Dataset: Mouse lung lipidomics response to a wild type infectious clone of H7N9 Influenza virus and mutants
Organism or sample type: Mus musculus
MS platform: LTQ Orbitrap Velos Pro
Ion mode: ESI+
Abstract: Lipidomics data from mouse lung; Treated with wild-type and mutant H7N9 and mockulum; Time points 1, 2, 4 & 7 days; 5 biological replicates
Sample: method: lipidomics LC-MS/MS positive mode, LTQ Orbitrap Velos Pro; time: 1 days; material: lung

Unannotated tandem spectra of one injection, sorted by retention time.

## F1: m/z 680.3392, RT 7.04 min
mass_to_charge <- c(187.0991, 216.1059, 341.3562, 495.5469, 548.2928, 549.2740, 564.4597, 609.3920, 662.5166, 663.6132)
I <- c(142, 566, 134, 450, 631, 163, 138, 206, 1000, 153)

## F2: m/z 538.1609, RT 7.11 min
mass_to_charge <- c(281.0934, 282.0338, 283.1172, 465.2132, 475.3524, 493.2854, 505.1711, 506.3619, 520.4011, 521.1868)
I <- c(69, 42, 147, 118, 31, 61, 314, 30, 188, 1000)

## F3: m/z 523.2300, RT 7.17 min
mass_to_charge <- c(425.4510, 447.2889, 459.8470, 465.1902, 478.3533, 479.3402, 487.2039, 504.5714, 505.3987, 506.4744)
I <- c(176, 188, 164, 894, 321, 233, 154, 583, 1000, 166)

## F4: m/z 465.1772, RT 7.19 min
mass_to_charge <- c(258.9981, 331.1412, 377.1315, 387.1457, 387.7899, 409.1170, 433.1380, 433.7913, 447.4916, 448.2351)
I <- c(28, 44, 32, 673, 34, 397, 1000, 44, 48, 33)

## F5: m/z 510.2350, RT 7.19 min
mass_to_charge <- c(184.0721, 321.0271, 331.1288, 369.1808, 377.0895, 387.1913, 409.1157, 433.1516, 447.1673, 465.1775)
I <- c(25, 25, 499, 86, 259, 724, 244, 1000, 28, 737)

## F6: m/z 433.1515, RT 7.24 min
mass_to_charge <- c(215.1722, 223.0436, 244.9955, 279.0918, 321.0209, 322.9225, 335.1911, 377.1309, 387.2420, 388.2545)
I <- c(87, 65, 106, 262, 404, 83, 277, 1000, 502, 536)

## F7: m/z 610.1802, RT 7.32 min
mass_to_charge <- c(149.0440, 221.0829, 239.0932, 281.0495, 285.0079, 299.0603, 355.0676, 400.9818, 415.0338, 425.3236)
I <- c(174, 263, 128, 142, 346, 203, 1000, 123, 93, 93)

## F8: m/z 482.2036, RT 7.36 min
mass_to_charge <- c(352.3129, 361.2301, 401.3435, 419.3267, 424.2603, 425.2892, 426.1629, 437.2780, 464.3337, 465.3467)
I <- c(50, 57, 73, 214, 78, 58, 74, 546, 544, 1000)

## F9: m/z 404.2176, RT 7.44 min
mass_to_charge <- c(202.2117, 223.1274, 325.2334, 341.1448, 345.1520, 359.1630, 369.1153, 372.3325, 386.3192, 387.2847)
I <- c(141, 135, 269, 1000, 134, 885, 158, 199, 661, 503)

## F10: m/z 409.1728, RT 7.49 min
mass_to_charge <- c(331.1379, 349.1878, 353.1418, 363.4226, 364.3126, 365.1342, 373.2592, 377.0908, 391.3527, 409.1788)
I <- c(532, 159, 111, 228, 294, 93, 93, 715, 1000, 742)

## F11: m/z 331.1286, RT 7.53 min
mass_to_charge <- c(83.0635, 174.9687, 185.0930, 227.0233, 231.0221, 252.9980, 255.0250, 271.2177, 275.0163, 313.2121)
I <- c(99, 668, 198, 126, 481, 204, 119, 95, 1000, 196)

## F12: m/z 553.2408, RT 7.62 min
mass_to_charge <- c(413.1687, 455.4520, 465.2820, 490.7206, 495.2188, 497.2873, 508.4808, 516.6874, 534.6568, 535.4170)
I <- c(37, 32, 171, 50, 1000, 56, 53, 34, 37, 250)

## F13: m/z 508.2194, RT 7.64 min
mass_to_charge <- c(122.0223, 421.3474, 445.1599, 463.1777, 464.1482, 465.3199, 476.3516, 489.7084, 490.4411, 491.3154)
I <- c(251, 210, 120, 1000, 113, 121, 56, 46, 145, 96)

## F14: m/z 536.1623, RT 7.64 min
mass_to_charge <- c(149.0440, 167.0544, 184.0720, 221.0827, 225.0413, 281.0496, 299.0602, 344.9743, 359.0274, 415.0345)
I <- c(667, 149, 95, 120, 99, 736, 1000, 361, 120, 144)

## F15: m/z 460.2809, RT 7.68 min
mass_to_charge <- c(281.1780, 379.2676, 387.2271, 397.2915, 414.2352, 415.2063, 416.2671, 425.3731, 442.1418, 443.2654)
I <- c(41, 56, 71, 363, 74, 1000, 46, 82, 333, 78)

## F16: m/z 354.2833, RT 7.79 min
mass_to_charge <- c(103.0146, 175.0212, 296.1094, 309.2494, 319.2910, 336.3210, 337.2148)
I <- c(1000, 764, 21, 72, 20, 107, 385)

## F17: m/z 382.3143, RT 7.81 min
mass_to_charge <- c(103.0323, 175.0535, 284.3053, 319.3886, 322.0984, 324.2173, 337.1931, 347.2691, 364.2942, 365.2886)
I <- c(1000, 685, 53, 86, 80, 115, 434, 80, 378, 198)

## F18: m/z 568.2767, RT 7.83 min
mass_to_charge <- c(465.1166, 481.3582, 487.4377, 495.2686, 496.0687, 505.3943, 523.4253, 532.3414, 550.2545, 551.4125)
I <- c(85, 113, 123, 1000, 90, 85, 413, 79, 303, 75)

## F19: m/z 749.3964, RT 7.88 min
mass_to_charge <- c(110.0960, 116.0701, 185.1273, 187.1430, 199.1430, 230.1850, 285.2267, 506.2036, 520.2197, 749.3965)
I <- c(39, 152, 1000, 81, 44, 221, 39, 105, 141, 54)

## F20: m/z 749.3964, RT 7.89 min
mass_to_charge <- c(184.9978, 230.2342, 520.2595, 563.3163, 564.6653, 565.3646, 603.3378, 605.4076, 617.3691, 674.4222)
I <- c(348, 181, 203, 307, 132, 441, 603, 173, 1000, 347)

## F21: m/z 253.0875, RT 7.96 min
mass_to_charge <- c(59.0886, 111.1039, 151.1735, 195.0774, 197.1573, 207.2094, 211.0268, 217.1735, 225.2333, 235.1406)
I <- c(66, 58, 79, 218, 77, 167, 309, 237, 80, 1000)

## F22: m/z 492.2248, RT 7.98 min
mass_to_charge <- c(393.0951, 411.2257, 429.2064, 432.1270, 434.2471, 446.1328, 447.3670, 460.2796, 474.2639, 475.4289)
I <- c(39, 38, 106, 120, 55, 59, 1000, 56, 184, 68)

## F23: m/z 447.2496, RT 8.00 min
mass_to_charge <- c(153.1958, 159.9138, 225.2551, 259.0098, 267.7371, 273.2203, 335.0399, 386.1551, 391.1046, 441.1485)
I <- c(45, 43, 44, 83, 42, 276, 107, 59, 1000, 44)

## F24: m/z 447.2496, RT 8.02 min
mass_to_charge <- c(85.0584, 99.0974, 141.1266, 148.9746, 273.1711, 289.0772, 307.2208, 391.0548, 429.2341, 431.0347)
I <- c(186, 159, 667, 107, 203, 1000, 381, 604, 221, 863)

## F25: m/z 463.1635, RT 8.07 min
mass_to_charge <- c(147.1163, 275.0063, 351.0374, 407.0995, 463.1618)
I <- c(24, 260, 223, 1000, 401)

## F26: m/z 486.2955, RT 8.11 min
mass_to_charge <- c(100.0436, 315.1364, 387.1861, 388.3152, 423.3501, 441.3134, 443.2513, 468.3528)
I <- c(67, 50, 1000, 29, 118, 439, 22, 83)

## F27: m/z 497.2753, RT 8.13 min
mass_to_charge <- c(371.1990, 409.2641, 440.3415, 441.1212, 441.9673, 451.4745, 452.3984, 479.3419, 480.3662, 488.2229)
I <- c(106, 83, 184, 1000, 88, 112, 75, 515, 148, 76)

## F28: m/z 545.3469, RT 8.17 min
mass_to_charge <- c(404.4198, 408.2779, 482.2507, 485.1036, 487.5214, 489.3111, 500.3860, 509.3130, 527.3192, 528.3526)
I <- c(119, 131, 197, 598, 197, 124, 499, 115, 1000, 909)

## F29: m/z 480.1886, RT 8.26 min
mass_to_charge <- c(339.3822, 350.2265, 359.2651, 399.3133, 417.3614, 435.3117, 448.3419, 462.2809, 463.1859, 472.0447)
I <- c(68, 70, 112, 107, 115, 430, 124, 625, 1000, 165)

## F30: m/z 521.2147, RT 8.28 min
mass_to_charge <- c(303.1777, 445.3142, 447.2415, 448.3062, 458.4378, 465.1939, 502.5140, 503.4783, 504.3938, 505.3670)
I <- c(140, 82, 1000, 937, 102, 593, 162, 432, 167, 124)

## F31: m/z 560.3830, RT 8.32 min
mass_to_charge <- c(403.2700, 461.3423, 487.4504, 497.4743, 500.2855, 515.3848, 516.1302, 542.3202, 543.2743, 551.6614)
I <- c(111, 140, 233, 331, 167, 540, 114, 1000, 475, 183)

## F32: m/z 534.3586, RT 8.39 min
mass_to_charge <- c(432.2813, 433.2811, 488.3681, 489.3510)
I <- c(105, 202, 292, 1000)

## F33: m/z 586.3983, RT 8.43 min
mass_to_charge <- c(431.3646, 487.3423, 488.2731, 523.4036, 526.3411, 541.3643, 545.2692, 568.2460, 569.5420, 586.3998)
I <- c(220, 1000, 129, 176, 215, 326, 192, 401, 406, 132)

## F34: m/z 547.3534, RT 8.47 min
mass_to_charge <- c(100.1119, 133.0848, 149.0357, 165.0302, 177.0300, 248.2083, 292.2332, 447.2014, 448.2037, 515.1952)
I <- c(274, 269, 455, 740, 1000, 266, 236, 225, 726, 348)

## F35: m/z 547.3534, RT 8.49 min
mass_to_charge <- c(341.1270, 362.3616, 371.3020, 447.3790, 448.3102, 487.2740, 502.3764, 515.2921, 529.2217, 530.4537)
I <- c(82, 148, 161, 96, 232, 388, 400, 722, 522, 1000)

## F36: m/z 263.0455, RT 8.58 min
mass_to_charge <- c(133.0782, 151.0540, 163.1534, 189.1225, 203.0571, 207.1131, 219.2009, 231.1116, 245.1108, 245.9709)
I <- c(93, 232, 93, 118, 103, 144, 106, 106, 1000, 83)

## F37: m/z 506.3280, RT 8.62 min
mass_to_charge <- c(263.0435, 375.1677, 375.2906, 376.1729, 377.1767, 432.2365, 433.2388, 448.2094, 461.1816, 489.3008)
I <- c(60, 49, 39, 517, 719, 303, 1000, 52, 52, 563)

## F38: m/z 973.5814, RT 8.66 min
mass_to_charge <- c(263.0202, 319.0502, 375.1572, 431.2439, 486.3852, 487.3307, 488.1755)
I <- c(29, 85, 541, 399, 30, 1000, 40)

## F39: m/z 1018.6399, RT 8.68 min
mass_to_charge <- c(531.2667, 532.3582, 748.6533, 773.7498, 871.7245, 897.6949, 913.2566, 930.4198, 989.1663, 1000.5897)
I <- c(1000, 897, 270, 237, 316, 334, 238, 374, 272, 779)

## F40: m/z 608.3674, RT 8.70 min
mass_to_charge <- c(423.4591, 507.3831, 510.5554, 544.2025, 545.4014, 550.2773, 552.3323, 563.3350, 590.5907, 591.5168)
I <- c(282, 237, 342, 205, 346, 189, 195, 975, 1000, 688)

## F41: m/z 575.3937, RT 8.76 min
mass_to_charge <- c(319.2586, 487.5704, 488.3836, 490.1488, 502.3221, 517.2353, 529.4780, 530.4944, 557.4868, 558.3798)
I <- c(166, 310, 895, 144, 148, 222, 151, 1000, 855, 212)

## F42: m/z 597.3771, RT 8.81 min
mass_to_charge <- c(356.1375, 483.3888, 509.3859, 515.2249, 534.4228, 537.4562, 541.2608, 552.4023, 579.5140, 580.3705)
I <- c(235, 284, 380, 467, 634, 585, 544, 1000, 974, 568)

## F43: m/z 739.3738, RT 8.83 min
mass_to_charge <- c(545.3062, 554.5767, 641.6147, 652.2587, 664.1079, 665.3284, 694.2239, 703.3019, 721.4491, 722.4230)
I <- c(267, 520, 498, 312, 270, 292, 356, 360, 1000, 460)

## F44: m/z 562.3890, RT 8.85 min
mass_to_charge <- c(431.3194, 487.3394, 489.4382, 499.4778, 504.4527, 517.3813, 527.4155, 544.3026, 545.3120, 554.0388)
I <- c(140, 1000, 113, 229, 128, 383, 92, 303, 404, 148)

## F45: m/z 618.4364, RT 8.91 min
mass_to_charge <- c(132.0632, 291.3189, 545.4451, 546.4214, 555.3015, 559.4524, 560.4683, 573.4448, 600.4929, 601.3683)
I <- c(431, 106, 78, 172, 110, 169, 477, 1000, 426, 248)

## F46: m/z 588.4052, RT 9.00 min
mass_to_charge <- c(488.3302, 489.3568, 525.4385, 528.2538, 531.2579, 543.1910, 544.1371, 547.2453, 570.4575, 571.3371)
I <- c(323, 354, 420, 268, 577, 1000, 228, 282, 534, 294)

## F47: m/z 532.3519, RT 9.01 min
mass_to_charge <- c(319.1075, 375.1703, 431.2326, 487.2947, 532.3519)
I <- c(44, 1000, 787, 288, 49)

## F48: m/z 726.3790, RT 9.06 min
mass_to_charge <- c(541.5594, 628.5824, 639.4465, 685.2854, 688.4309, 690.5143, 691.5638, 708.3259, 709.1788, 724.5419)
I <- c(302, 716, 245, 149, 286, 178, 227, 1000, 275, 237)

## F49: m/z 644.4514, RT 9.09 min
mass_to_charge <- c(283.0323, 463.3699, 465.3101, 487.4557, 563.5485, 581.4596, 584.5158, 599.4345, 626.5881, 627.4387)
I <- c(372, 194, 143, 144, 250, 318, 243, 311, 534, 1000)

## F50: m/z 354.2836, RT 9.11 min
mass_to_charge <- c(103.0401, 175.0301, 309.3015, 336.3047, 337.2245)
I <- c(1000, 777, 41, 79, 396)

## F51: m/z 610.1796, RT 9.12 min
mass_to_charge <- c(149.0439, 221.0830, 239.0930, 281.0497, 285.0081, 299.0600, 355.0677, 400.9822, 415.0344, 425.3239)
I <- c(171, 237, 133, 142, 305, 194, 1000, 114, 87, 93)

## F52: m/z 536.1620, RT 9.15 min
mass_to_charge <- c(149.0439, 167.0550, 221.0835, 281.0497, 299.0600, 344.9746, 359.0264, 378.1800, 415.0346, 476.8678)
I <- c(504, 120, 118, 779, 1000, 141, 160, 114, 528, 157)

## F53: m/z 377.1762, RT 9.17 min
mass_to_charge <- c(119.0849, 263.0453, 264.0484, 265.0511, 319.1070, 320.1110, 321.1136, 377.1765)
I <- c(22, 61, 203, 228, 52, 399, 1000, 979)

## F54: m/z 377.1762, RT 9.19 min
mass_to_charge <- c(247.0317, 264.1046, 265.1551, 317.2272, 319.1421, 320.1081, 321.0847, 359.2021, 360.1041)
I <- c(20, 24, 24, 25, 106, 602, 1000, 88, 24)

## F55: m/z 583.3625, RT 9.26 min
mass_to_charge <- c(481.2259, 482.2560, 511.3992, 520.4076, 525.3856, 526.2747, 527.3883, 538.3788, 565.2960, 566.2123)
I <- c(404, 1000, 53, 108, 226, 55, 161, 173, 268, 68)

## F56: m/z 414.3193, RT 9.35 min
mass_to_charge <- c(145.0270, 193.1226, 211.1739, 217.2374, 337.2112, 351.2815, 355.2665, 369.2156, 396.2159, 397.2574)
I <- c(278, 444, 752, 246, 293, 671, 603, 1000, 373, 612)

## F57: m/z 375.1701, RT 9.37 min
mass_to_charge <- c(263.0455, 319.1081, 375.1705)
I <- c(494, 1000, 533)

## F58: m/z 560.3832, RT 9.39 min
mass_to_charge <- c(377.2871, 384.3257, 430.3054, 461.1876, 487.3582, 497.6608, 504.2922, 515.4745, 542.4808, 543.4406)
I <- c(360, 306, 243, 654, 468, 408, 534, 714, 882, 1000)

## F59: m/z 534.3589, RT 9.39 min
mass_to_charge <- c(347.9216, 375.1685, 376.1731, 377.1762, 432.2357, 433.2381, 474.8675, 488.2929, 489.3011, 534.3569)
I <- c(50, 131, 824, 1000, 380, 946, 129, 60, 401, 64)

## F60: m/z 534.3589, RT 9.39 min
mass_to_charge <- c(431.2882, 432.2550, 433.2364, 487.4581, 488.3671, 489.2866, 490.0066)
I <- c(33, 160, 198, 52, 573, 1000, 41)

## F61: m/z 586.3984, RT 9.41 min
mass_to_charge <- c(375.2959, 431.3035, 484.5163, 487.3091, 523.5123, 526.2022, 540.6966, 545.2956, 568.2455, 569.4942)
I <- c(45, 156, 52, 1000, 155, 153, 85, 147, 152, 153)

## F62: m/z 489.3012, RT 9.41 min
mass_to_charge <- c(260.3152, 263.0440, 264.0482, 319.1081, 320.1113, 321.1137, 375.1660, 376.1739, 377.1766, 433.2440)
I <- c(35, 52, 84, 154, 501, 451, 109, 685, 1000, 38)

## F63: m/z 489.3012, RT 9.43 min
mass_to_charge <- c(376.2369, 377.2313, 431.3041, 432.3105, 433.2822, 434.1214)
I <- c(65, 131, 32, 294, 1000, 28)

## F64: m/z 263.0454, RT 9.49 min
mass_to_charge <- c(163.0607, 175.1726, 203.1232, 205.0799, 217.1144, 221.2762, 227.1003, 231.2328, 245.2076, 246.1245)
I <- c(77, 96, 217, 73, 104, 141, 104, 50, 1000, 74)

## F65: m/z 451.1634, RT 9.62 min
mass_to_charge <- c(165.0301, 231.0759, 268.2615, 331.1286, 339.0372, 377.0895, 387.1910, 395.0994, 433.1513, 451.1617)
I <- c(147, 82, 94, 1000, 130, 350, 471, 784, 464, 310)

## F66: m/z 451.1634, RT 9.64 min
mass_to_charge <- c(268.2547, 314.3505, 331.1455, 353.3546, 377.1797, 387.2091, 395.0964, 406.2626, 433.1754, 442.2957)
I <- c(62, 25, 50, 28, 25, 489, 1000, 112, 645, 24)

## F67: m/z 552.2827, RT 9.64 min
mass_to_charge <- c(331.1283, 377.0890, 387.1911, 395.0994, 433.1514, 451.1616)
I <- c(67, 30, 192, 334, 130, 1000)

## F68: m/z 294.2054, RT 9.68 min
mass_to_charge <- c(170.0812, 210.1373, 220.1268, 221.0732, 231.0988, 249.1084, 276.1726, 277.1148)
I <- c(111, 36, 20, 611, 27, 112, 233, 1000)

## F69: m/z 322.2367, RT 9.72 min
mass_to_charge <- c(264.2617, 265.0658, 266.1247, 277.1508, 278.0265, 280.2355, 281.0203, 287.2836, 304.1318, 305.1894)
I <- c(56, 38, 61, 1000, 73, 39, 36, 48, 409, 151)

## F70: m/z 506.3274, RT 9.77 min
mass_to_charge <- c(100.1118, 353.1890, 376.1732, 377.1764, 405.1549, 431.2233, 432.2367, 433.2380, 461.2186, 489.3011)
I <- c(42, 49, 414, 695, 54, 45, 214, 1000, 936, 485)

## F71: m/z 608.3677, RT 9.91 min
mass_to_charge <- c(423.5017, 503.3341, 510.4180, 517.5374, 550.4381, 552.2812, 563.1828, 572.3994, 590.4801, 591.3127)
I <- c(213, 233, 477, 204, 328, 320, 475, 235, 597, 1000)

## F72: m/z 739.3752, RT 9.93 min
mass_to_charge <- c(545.4395, 554.5194, 641.6155, 652.3651, 693.3271, 704.3090, 707.2875, 709.5266, 721.3944, 722.5757)
I <- c(400, 1000, 345, 442, 254, 237, 255, 269, 602, 511)

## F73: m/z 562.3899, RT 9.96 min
mass_to_charge <- c(477.9977, 487.3754, 499.2029, 502.2688, 504.1187, 506.3410, 517.3195, 526.2024, 544.3385, 545.3732)
I <- c(109, 410, 124, 129, 72, 129, 1000, 79, 371, 343)

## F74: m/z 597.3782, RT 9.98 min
mass_to_charge <- c(412.3533, 481.3908, 534.5155, 537.2549, 540.0103, 541.3615, 552.3484, 553.4362, 556.4283, 579.4544)
I <- c(207, 187, 202, 297, 432, 1000, 713, 247, 231, 995)

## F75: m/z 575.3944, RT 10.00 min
mass_to_charge <- c(390.3340, 432.3589, 487.3321, 488.3856, 517.3357, 520.3312, 529.4408, 530.4510, 557.4602, 558.4156)
I <- c(228, 140, 318, 305, 174, 131, 194, 1000, 381, 229)

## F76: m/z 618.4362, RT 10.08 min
mass_to_charge <- c(131.1402, 132.0408, 487.3495, 520.5443, 545.4603, 555.4279, 560.4435, 573.3619, 600.4387, 601.3832)
I <- c(103, 257, 85, 118, 85, 172, 558, 1000, 549, 227)

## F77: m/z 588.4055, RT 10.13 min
mass_to_charge <- c(488.0822, 489.4739, 525.3792, 527.3334, 531.0772, 532.3244, 543.3596, 545.3949, 553.3028, 570.3953)
I <- c(726, 279, 366, 443, 932, 398, 1000, 465, 192, 820)

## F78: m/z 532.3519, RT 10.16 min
mass_to_charge <- c(319.1077, 375.1700, 431.2322, 487.2945, 532.3518)
I <- c(40, 1000, 793, 265, 54)

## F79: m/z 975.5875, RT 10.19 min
mass_to_charge <- c(375.2054, 376.1279, 377.1844, 431.1929, 432.3121, 433.2444, 487.3266, 488.3098, 489.3539, 919.5087)
I <- c(360, 431, 129, 210, 271, 200, 468, 1000, 428, 134)

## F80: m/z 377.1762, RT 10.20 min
mass_to_charge <- c(117.0092, 119.0844, 263.0454, 264.0485, 265.0509, 319.1037, 320.1113, 321.1136, 377.1768)
I <- c(30, 23, 108, 405, 494, 41, 359, 1000, 458)

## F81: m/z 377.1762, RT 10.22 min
mass_to_charge <- c(264.1101, 265.0423, 319.0636, 320.1022, 321.0773, 321.9421, 359.1954)
I <- c(26, 35, 114, 629, 1000, 23, 41)

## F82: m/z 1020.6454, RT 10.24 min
mass_to_charge <- c(292.3459, 296.1401, 502.4036, 503.1090, 558.4331, 735.7405, 920.8091, 954.1597, 987.1499, 1002.4779)
I <- c(172, 150, 151, 176, 142, 421, 177, 145, 151, 1000)

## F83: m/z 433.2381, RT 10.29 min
mass_to_charge <- c(98.9837, 208.9518, 210.9487, 212.9452, 320.1118, 320.9165, 321.1133, 376.1731, 377.0905, 377.1766)
I <- c(1000, 164, 259, 34, 80, 48, 138, 143, 48, 425)

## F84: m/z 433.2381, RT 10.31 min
mass_to_charge <- c(320.9421, 322.8878, 373.0323, 375.2276, 376.1554, 377.1439, 377.9157, 388.3593, 415.2764, 416.3299)
I <- c(126, 118, 22, 31, 307, 1000, 64, 24, 64, 27)

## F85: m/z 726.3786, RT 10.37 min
mass_to_charge <- c(526.4089, 541.4054, 628.5654, 664.4729, 667.4790, 685.1187, 690.2279, 708.4506, 709.4124, 724.4628)
I <- c(163, 379, 383, 1000, 208, 151, 247, 556, 324, 298)

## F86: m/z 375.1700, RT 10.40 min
mass_to_charge <- c(263.0453, 319.1078, 375.1703)
I <- c(493, 1000, 504)

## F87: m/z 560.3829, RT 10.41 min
mass_to_charge <- c(347.6974, 358.9760, 487.4310, 497.3585, 513.7862, 515.4066, 528.4252, 542.3916, 543.4326, 551.5724)
I <- c(254, 311, 998, 675, 500, 729, 275, 1000, 747, 402)

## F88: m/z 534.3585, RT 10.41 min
mass_to_charge <- c(288.9079, 375.1699, 376.1739, 377.1765, 431.2310, 432.2357, 433.2383, 474.8659, 489.3011, 492.8779)
I <- c(77, 153, 771, 880, 61, 445, 1000, 125, 393, 77)

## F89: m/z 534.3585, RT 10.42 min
mass_to_charge <- c(432.3055, 433.3107, 487.4661, 488.4146, 489.3589)
I <- c(120, 175, 35, 396, 1000)

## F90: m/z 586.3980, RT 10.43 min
mass_to_charge <- c(431.2642, 481.4025, 486.2941, 487.2746, 523.2938, 526.3428, 541.4473, 545.3452, 568.4205, 569.3894)
I <- c(133, 46, 56, 1000, 95, 138, 63, 101, 109, 416)

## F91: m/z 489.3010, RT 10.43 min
mass_to_charge <- c(142.9684, 319.1071, 320.1107, 321.1140, 375.1693, 376.1732, 377.1762, 431.2145, 432.2318, 433.2405)
I <- c(24, 36, 170, 151, 110, 670, 1000, 24, 59, 154)

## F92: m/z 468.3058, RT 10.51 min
mass_to_charge <- c(184.0488, 405.3622, 423.3135, 450.3349, 451.3422)
I <- c(1000, 25, 156, 746, 106)

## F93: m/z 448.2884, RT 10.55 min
mass_to_charge <- c(290.1293, 313.2982, 329.1209, 385.2547, 392.4386, 393.1003, 403.2301, 430.1901, 431.2699, 432.1476)
I <- c(22, 21, 103, 31, 24, 140, 1000, 33, 24, 31)

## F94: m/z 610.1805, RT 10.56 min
mass_to_charge <- c(149.0440, 221.0829, 239.0934, 281.0497, 285.0080, 299.0601, 344.9746, 355.0676, 400.9826, 418.9931)
I <- c(393, 531, 267, 286, 1000, 358, 136, 897, 260, 146)

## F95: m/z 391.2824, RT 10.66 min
mass_to_charge <- c(113.0943, 149.0067, 166.9688, 260.9892, 279.1681, 328.2415, 373.3953)
I <- c(332, 1000, 213, 228, 987, 21, 67)

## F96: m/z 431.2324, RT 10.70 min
mass_to_charge <- c(209.0206, 237.1108, 318.9217, 320.9848, 342.1303, 343.0630, 368.2797, 375.1990, 386.2716, 413.3448)
I <- c(32, 43, 179, 368, 24, 117, 28, 1000, 40, 91)

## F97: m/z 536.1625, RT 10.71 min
mass_to_charge <- c(149.0440, 167.0544, 221.0829, 225.0413, 281.0496, 299.0601, 341.0159, 344.9743, 359.0265, 415.0343)
I <- c(734, 167, 120, 93, 755, 1000, 78, 364, 122, 175)

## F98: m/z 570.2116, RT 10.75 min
mass_to_charge <- c(293.2417, 311.2881, 385.2915, 449.2744, 465.3668, 483.2108, 507.4023, 525.4146, 552.3512, 553.3824)
I <- c(48, 108, 646, 75, 83, 69, 98, 135, 1000, 687)

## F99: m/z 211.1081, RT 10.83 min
mass_to_charge <- c(123.0701, 147.0759, 149.1173, 151.1283, 153.1300, 165.0930, 168.9861, 175.1132, 183.1208, 193.0873)
I <- c(102, 127, 49, 94, 59, 245, 163, 104, 98, 1000)

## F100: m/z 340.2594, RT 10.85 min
mass_to_charge <- c(265.3123, 266.2217, 280.2130, 282.1588, 284.2312, 295.2398, 298.9398, 305.2249, 322.1934, 323.3150)
I <- c(148, 116, 204, 112, 238, 596, 106, 148, 1000, 560)

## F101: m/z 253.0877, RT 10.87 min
mass_to_charge <- c(151.1285, 175.1559, 177.1515, 193.1079, 195.0451, 197.1315, 207.2589, 211.0246, 217.2238, 235.2455)
I <- c(125, 64, 69, 117, 228, 86, 136, 472, 255, 1000)

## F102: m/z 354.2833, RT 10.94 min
mass_to_charge <- c(103.0634, 175.0826, 309.2233, 337.2327)
I <- c(1000, 729, 58, 327)

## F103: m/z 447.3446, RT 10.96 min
mass_to_charge <- c(99.1190, 141.0728, 149.0333, 289.1185, 307.1426, 384.2068, 391.1938, 429.1456, 430.2385, 431.1369)
I <- c(128, 592, 81, 1000, 248, 138, 156, 211, 116, 887)

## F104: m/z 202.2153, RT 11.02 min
mass_to_charge <- c(100.0883, 122.8987, 142.1618, 159.9821, 160.9713, 162.0230, 166.1041, 172.9252, 184.0960, 185.0947)
I <- c(100, 62, 878, 357, 1000, 128, 57, 53, 444, 724)

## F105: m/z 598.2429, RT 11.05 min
mass_to_charge <- c(413.4633, 449.1603, 450.4471, 494.2397, 517.3638, 535.5027, 552.3679, 553.3406, 580.0865, 581.2441)
I <- c(23, 1000, 26, 339, 26, 34, 27, 188, 28, 26)

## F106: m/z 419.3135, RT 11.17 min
mass_to_charge <- c(127.0424, 148.9514, 182.9596, 237.2691, 275.0401, 293.0422, 301.1266, 374.2864, 401.2534, 402.1597)
I <- c(533, 163, 363, 93, 1000, 326, 116, 89, 242, 115)

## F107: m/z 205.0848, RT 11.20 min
mass_to_charge <- c(109.1286, 135.0293, 146.9359, 148.9944, 163.0772, 163.9953, 177.2012, 181.9854, 187.1423, 188.1208)
I <- c(76, 130, 148, 341, 363, 1000, 182, 73, 407, 184)

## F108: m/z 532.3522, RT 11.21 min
mass_to_charge <- c(319.1079, 375.1701, 431.2323, 487.2945, 532.3516)
I <- c(43, 1000, 791, 294, 54)

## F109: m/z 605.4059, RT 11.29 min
mass_to_charge <- c(265.2180, 267.1179, 361.4074, 486.2979, 542.3104, 546.3933, 547.3914, 560.3557, 587.4153, 588.3809)
I <- c(115, 62, 56, 56, 383, 241, 1000, 311, 99, 56)

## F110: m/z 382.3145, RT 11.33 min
mass_to_charge <- c(103.0165, 175.1494, 309.1497, 319.2575, 322.2215, 337.2205, 344.0966, 347.2998, 364.2917, 365.1884)
I <- c(1000, 641, 76, 59, 88, 590, 51, 52, 383, 142)

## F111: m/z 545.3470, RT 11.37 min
mass_to_charge <- c(359.3298, 424.2522, 439.1613, 458.2400, 464.3497, 482.2156, 485.2609, 487.3439, 500.0699, 527.3096)
I <- c(284, 193, 228, 236, 307, 645, 349, 475, 480, 1000)

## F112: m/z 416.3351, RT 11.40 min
mass_to_charge <- c(144.9274, 237.2161, 255.2537, 283.1250, 339.2324, 353.2358, 357.3020, 371.2981, 398.2798, 399.3201)
I <- c(374, 254, 137, 105, 533, 264, 1000, 644, 205, 199)

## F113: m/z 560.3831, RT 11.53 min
mass_to_charge <- c(222.0414, 403.2670, 459.3833, 487.4915, 497.3164, 500.7240, 515.4147, 525.3885, 542.3866, 543.4998)
I <- c(98, 218, 158, 115, 218, 72, 1000, 130, 255, 493)

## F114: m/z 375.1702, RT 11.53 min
mass_to_charge <- c(263.0454, 319.1079, 375.1704)
I <- c(500, 1000, 522)

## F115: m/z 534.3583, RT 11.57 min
mass_to_charge <- c(347.9211, 376.1731, 377.1763, 415.8546, 432.2360, 433.2373, 474.8678, 489.3006, 492.8784, 534.3569)
I <- c(225, 356, 463, 166, 338, 1000, 937, 632, 403, 206)

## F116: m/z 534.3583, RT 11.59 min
mass_to_charge <- c(432.2641, 433.2437, 488.3886, 489.3369, 490.2533)
I <- c(102, 188, 259, 1000, 26)

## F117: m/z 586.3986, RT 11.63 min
mass_to_charge <- c(330.1185, 487.2813, 512.3411, 523.4057, 525.7061, 526.3170, 541.3208, 545.2430, 568.1623, 569.4133)
I <- c(78, 1000, 74, 218, 75, 130, 121, 125, 258, 572)

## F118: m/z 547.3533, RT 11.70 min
mass_to_charge <- c(362.2350, 475.2871, 487.3061, 488.4940, 491.3521, 502.2984, 515.3052, 529.2488, 530.3561, 538.5292)
I <- c(120, 40, 200, 50, 43, 195, 41, 641, 1000, 281)
